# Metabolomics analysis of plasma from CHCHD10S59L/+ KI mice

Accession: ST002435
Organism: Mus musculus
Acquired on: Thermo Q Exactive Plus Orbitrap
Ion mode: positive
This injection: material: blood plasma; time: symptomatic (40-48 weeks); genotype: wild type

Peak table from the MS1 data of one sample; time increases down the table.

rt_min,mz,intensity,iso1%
5.79,125.071,4.8e5,-
5.79,143.082,7.2e5,-
5.79,116.108,5.3e5,7
5.79,111.056,5.2e5,-
5.79,287.234,4.8e5,14
5.79,113.072,4.0e5,-
5.79,173.093,2.7e5,-
5.79,171.077,2.6e5,-
5.79,231.098,2.4e5,-
5.82,681.497,2.7e5,86
5.85,112.076,6.6e5,-
5.85,494.813,3.6e5,-
5.86,608.387,3.3e5,34
5.87,170.118,1.0e6,-
5.87,113.072,9.8e5,-
5.87,111.056,9.3e5,-
5.87,223.989,8.9e5,-
5.87,81.046,8.3e5,-
5.87,97.040,7.9e5,-
5.87,173.093,7.8e5,-
5.87,114.067,7.4e5,-
5.87,125.071,6.2e5,-
5.87,342.140,6.0e5,-
5.87,171.077,5.6e5,-
5.87,231.098,5.5e5,-
5.87,189.087,5.4e5,-
5.87,203.103,5.3e5,-
5.87,99.056,5.1e5,-
5.87,129.066,5.1e5,-
5.87,95.061,4.9e5,-
5.87,157.098,4.7e5,-
5.87,159.077,4.5e5,-
5.87,141.066,4.2e5,-
5.87,201.087,4.2e5,-
5.87,104.108,3.9e5,-
5.87,97.077,3.5e5,-
5.87,153.066,3.4e5,-
5.87,188.128,3.4e5,-
5.87,69.046,3.4e5,-
5.87,200.973,3.2e5,-
5.87,217.082,3.2e5,-
5.87,210.161,3.0e5,-
5.87,180.087,3.0e5,-
5.87,296.259,2.9e5,-
5.87,303.885,2.9e5,-
5.87,126.022,2.7e5,-
5.87,305.135,2.7e5,-
5.87,187.072,2.7e5,-
5.87,128.951,2.6e5,-
5.87,245.114,2.5e5,-
5.87,139.051,2.4e5,-
5.87,127.087,2.4e5,-
5.89,181.109,2.4e5,-
5.90,132.081,6.6e5,9
5.90,366.276,3.7e5,-
5.91,118.066,1.8e6,-
5.91,170.060,5.4e5,-
5.91,144.081,1.2e6,10
5.91,159.092,1.5e6,-
5.91,130.066,7.8e5,10
5.91,61.041,6.1e5,-
5.91,157.076,3.6e5,-
5.91,305.023,2.8e5,-
5.91,117.058,2.4e5,-
5.92,147.064,2.7e5,-
5.92,191.107,4.3e5,-
5.92,184.170,2.3e5,-
5.93,226.144,7.1e5,-
5.93,209.093,6.5e5,15
5.93,120.081,3.0e5,-
5.93,192.066,2.4e5,22
5.94,323.234,5.5e5,25
5.94,329.244,2.8e5,-
5.94,319.112,2.6e5,23
5.94,100.113,2.5e5,-
5.94,86.061,6.5e5,-
5.94,341.306,5.3e5,29
5.94,143.082,4.5e5,-
5.94,316.249,3.3e5,25
5.95,72.082,1.0e6,-
5.95,325.249,2.4e5,19
5.95,210.110,4.8e5,-
5.96,249.062,8.8e5,15
5.96,385.037,2.7e5,-
5.97,289.101,2.4e5,17
5.98,113.071,3.9e5,-
5.98,200.053,3.5e5,-
5.98,194.118,3.4e5,-
5.99,173.079,5.5e5,-
5.99,116.107,4.5e5,-
6.00,215.126,3.3e5,13
6.00,282.229,2.5e5,-
6.01,61.041,4.9e5,-
6.02,230.064,1.3e6,10
6.02,211.069,5.4e5,-
6.02,217.105,4.4e5,-
6.02,345.898,2.3e5,-
6.02,174.124,5.3e5,-
6.03,226.988,5.2e5,-
6.04,86.061,5.3e5,-
